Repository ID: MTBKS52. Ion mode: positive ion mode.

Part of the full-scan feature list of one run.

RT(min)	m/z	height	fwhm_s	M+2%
18.09	139.971	8.9e1	7	-
18.09	293.851	7.6e1	8	-
18.09	143.969	4.2e1	6	-
18.09	117.963	2.6e1	5	-
18.10	144.940	1.9e1	5	-
18.10	174.458	1.6e1	4	-
18.10	238.947	1.5e1	4	-
18.10	142.966	8.0e1	6	-
18.10	578.693	1.7e1	4	-
18.10	459.755	1.4e1	4	-
18.11	159.974	8.3e1	14	-
18.11	144.990	2.6e1	5	-
18.12	186.960	6.3e1	5	-
18.12	529.719	1.2e1	3	-
18.13	115.968	5.0e1	8	-
18.13	408.790	3.1e1	4	-
18.13	153.950	1.8e1	3	-
18.13	339.843	1.1e1	6	-
18.13	400.758	1.0e1	4	-
18.13	108.962	9.8e0	4	-
18.14	176.990	1.0e1	5	-
18.14	297.891	8.1e0	4	-
18.15	576.630	8.1e0	5	-
18.16	386.835	2.7e1	3	-
18.16	126.964	1.4e1	3	-
18.17	143.965	4.6e1	6	-
18.17	265.879	5.1e0	4	-
18.18	385.825	3.4e1	5	-
18.18	362.805	5.1e0	6	-
18.18	496.739	5.1e0	7	-
18.19	275.893	2.2e1	6	-
18.20	154.991	7.2e1	5	-
18.21	139.970	6.1e1	3	-
18.21	204.963	4.1e0	3	-
18.21	111.020	2.9e1	5	-
18.22	186.965	5.6e1	10	-
18.23	258.894	7.7e1	13	-
18.23	363.800	2.5e1	4	-
18.23	100.504	1.0e1	6	-
18.23	137.963	9.1e0	5	-
18.23	451.805	8.1e0	5	-
18.23	439.796	5.1e0	4	-
18.24	125.966	9.1e0	3	-
18.24	100.934	4.3e0	4	-
18.25	310.852	2.5e1	3	-
18.25	235.876	1.0e1	5	-
18.26	531.730	5.3e0	3	-
18.27	105.971	1.3e1	3	-
18.27	576.707	5.9e0	3	-
18.27	211.938	4.9e0	3	-
18.29	153.955	1.3e1	4	-
18.29	112.018	7.1e0	5	-
18.31	114.969	4.1e1	6	-
18.31	107.961	9.0e0	6	-
18.32	112.959	2.0e1	5	-
18.33	111.032	1.5e1	3	-
18.36	248.899	4.1e0	5	-
18.37	142.963	3.9e1	12	-
18.37	102.009	3.0e0	5	-
18.38	117.938	3.4e1	7	-
18.38	112.965	2.6e1	8	-
18.38	287.915	1.1e1	3	-
18.39	285.895	6.1e0	5	-
18.40	143.968	3.8e1	4	-
18.40	361.793	6.6e0	3	-
18.40	100.969	6.4e0	3	-
18.41	135.948	2.0e1	7	-
18.42	140.964	1.2e1	4	-
18.42	105.955	7.1e0	3	-
18.42	481.726	5.7e0	5	-
18.42	311.862	5.1e0	3	-
18.42	427.761	4.1e0	5	-
18.42	387.837	2.0e0	4	-
18.43	117.942	2.8e1	5	-
18.44	293.827	6.1e0	3	-
18.44	109.975	2.0e0	4	-
18.47	129.033	3.3e0	4	-
18.49	117.939	3.1e1	9	-
18.49	114.967	2.4e1	6	-
18.49	160.989	3.0e0	4	-
18.49	609.658	2.0e0	5	-
18.49	111.024	1.7e1	9	-
18.49	149.956	1.2e1	3	-
18.49	130.022	2.0e0	3	-
18.51	115.968	1.1e1	3	-
18.51	336.860	5.1e0	2	-
18.51	100.508	4.1e0	6	-
18.51	129.959	4.1e0	4	-
18.52	626.629	2.0e0	5	-
18.53	139.975	2.9e1	6	-
18.53	146.939	1.4e1	6	-
18.53	156.974	1.1e1	5	-
18.54	125.959	4.8e0	5	-
18.55	111.966	1.3e1	4	-
18.55	102.094	5.8e0	3	-
18.57	147.063	7.7e0	5	-
18.57	406.814	4.1e0	4	-
18.57	131.978	4.1e0	6	-
18.57	260.861	3.0e0	5	-
18.58	128.955	6.1e1	5	-
18.58	260.908	4.5e0	3	-
18.59	135.948	2.3e1	5	-
18.60	158.967	9.1e1	19	-
18.60	145.944	3.6e1	7	-
18.60	148.968	3.0e0	4	-
18.61	171.136	2.0e0	7	-
18.62	116.957	5.1e0	5	-
18.64	117.939	3.8e1	13	-
18.64	114.970	2.0e1	7	-
18.64	112.963	1.2e1	8	-
18.64	442.775	2.0e0	4	-
18.64	458.780	2.0e0	4	-
18.65	145.933	3.1e1	6	-
18.65	100.935	1.5e1	7	-
18.65	195.920	9.5e0	4	-
18.65	111.970	9.1e0	6	-
18.67	172.009	3.0e0	3	-
18.68	363.809	6.1e0	5	-
18.68	238.940	3.0e0	4	-
18.68	473.722	2.0e0	5	-
18.69	467.839	3.0e0	4	-
18.70	118.944	4.8e1	9	-
18.70	161.969	3.0e0	6	-
18.70	108.914	3.0e0	2	-
18.71	163.114	1.0e1	4	-
18.71	101.966	7.1e0	4	-
18.71	137.968	6.1e0	6	-
18.71	114.072	8.3e0	6	-
18.71	107.068	2.0e0	5	-
18.72	133.959	3.7e0	3	-
18.73	135.950	3.8e1	7	-
18.73	159.976	2.2e1	5	-
18.74	130.970	4.5e1	15	-
18.74	105.968	2.0e0	4	-
18.75	139.966	2.0e1	4	-
18.75	210.917	5.1e0	4	-
18.76	139.025	9.2e0	9	-
18.76	262.860	9.1e0	7	-
18.76	261.891	3.0e0	5	-
18.76	143.961	3.2e1	5	-
18.77	142.968	3.0e1	8	-
18.77	191.944	5.1e0	5	-
18.78	101.969	5.1e0	4	-
18.79	293.839	4.1e0	4	-
18.80	129.038	5.1e0	7	-
18.80	109.961	2.0e0	5	-
18.81	126.974	6.1e0	5	-
18.82	159.963	1.5e1	5	-
18.82	140.998	8.2e0	5	-
18.83	218.887	5.1e0	6	-
18.84	182.970	1.3e1	6	-
18.84	413.779	2.0e0	6	-
18.85	101.954	7.1e0	4	-
18.86	144.970	6.1e0	5	-
18.87	117.934	3.3e1	4	-
18.87	116.958	8.0e0	4	-
18.87	157.051	4.1e0	3	-
18.88	252.887	2.0e0	4	-
18.90	107.949	1.6e1	4	-
18.90	114.075	8.1e0	3	-
18.91	117.938	3.2e1	3	-
18.91	145.933	3.1e1	3	-
18.92	129.954	4.1e0	5	-
18.92	340.866	2.0e0	6	-
18.92	111.967	7.1e0	4	-
18.92	149.060	4.8e0	4	-
18.93	131.963	6.1e0	4	-
18.94	118.947	5.2e1	16	-
18.95	143.966	2.8e1	6	-
18.95	163.096	7.1e0	2	-
18.96	157.042	6.7e0	6	-
18.96	245.871	2.0e0	3	-
18.97	107.951	1.8e1	4	-
18.98	158.967	6.8e1	32	-
18.98	195.911	8.4e0	4	-
18.98	101.967	5.4e0	5	-
18.98	117.937	3.9e1	12	-
18.98	159.974	1.4e1	8	-
18.98	158.014	2.0e0	4	-
18.98	248.873	2.0e0	5	-
18.98	187.912	2.0e0	5	-
18.99	142.967	1.7e1	5	-
18.99	171.150	6.1e0	5	-
19.00	151.943	6.1e0	4	-
19.03	139.969	1.3e1	4	-
19.03	100.931	1.2e1	6	-
19.03	115.974	8.2e0	5	-
19.04	130.970	3.7e1	3	-
19.05	118.944	5.2e1	4	-
19.06	151.929	3.0e0	5	-
19.07	145.936	3.2e1	5	-
19.07	129.036	3.0e0	6	-
19.08	107.955	1.8e1	7	-
19.09	186.965	2.7e1	15	-
19.09	144.956	4.5e0	4	-
19.09	115.934	3.0e0	5	-
19.09	408.847	6.1e0	3	-
19.09	105.964	5.5e0	4	-
19.10	114.075	9.1e0	3	-
19.11	146.935	1.2e1	6	-
19.12	135.947	3.8e1	6	-
19.12	114.976	1.0e1	6	-
19.12	109.034	2.0e0	3	-
19.14	157.042	5.7e0	3	-
19.16	130.973	2.7e1	6	-
19.16	262.868	1.2e1	4	-
19.16	142.958	1.0e1	6	-
19.17	163.944	1.9e1	3	-
19.17	139.984	1.0e1	6	-
19.18	597.697	3.0e0	3	-
19.19	131.970	5.1e0	8	-
19.20	107.948	1.7e1	3	-
19.21	118.946	5.8e1	14	-
19.21	135.947	3.5e1	8	-
19.21	128.034	7.1e0	4	-
19.24	128.957	3.8e1	5	-
19.25	111.029	8.6e0	3	-
19.25	271.858	2.0e0	4	-
19.27	263.866	1.1e1	4	-
19.27	111.976	5.1e0	4	-
19.28	420.782	3.0e0	3	-
19.31	179.068	6.1e0	3	-
19.32	111.029	1.3e1	3	-
19.32	102.091	7.1e0	3	-
19.33	130.968	3.0e1	2	-
19.33	303.873	4.1e0	4	-
19.35	339.849	3.0e0	4	-
19.36	159.955	1.3e1	6	-
19.36	115.971	5.2e0	4	-
19.36	126.973	4.1e0	2	-
19.37	114.973	1.1e1	7	-
19.37	171.160	3.3e0	6	-
19.37	124.958	3.0e0	2	-
19.38	107.948	2.1e1	4	-
19.38	101.967	4.6e0	3	-
19.38	187.931	4.1e0	3	-
19.38	129.969	3.0e0	4	-
19.39	139.027	7.1e0	4	-
19.39	133.945	4.1e0	3	-
19.39	275.897	4.1e0	5	-
19.41	146.935	1.3e1	4	-
19.41	142.962	9.1e0	3	-
19.41	154.965	4.6e0	5	-
19.42	102.093	9.1e0	2	-
19.42	245.907	2.0e0	3	-
19.42	118.941	3.3e1	3	-
19.44	111.032	9.8e0	4	-
19.45	128.951	3.6e1	7	-
19.45	100.928	1.1e1	4	-
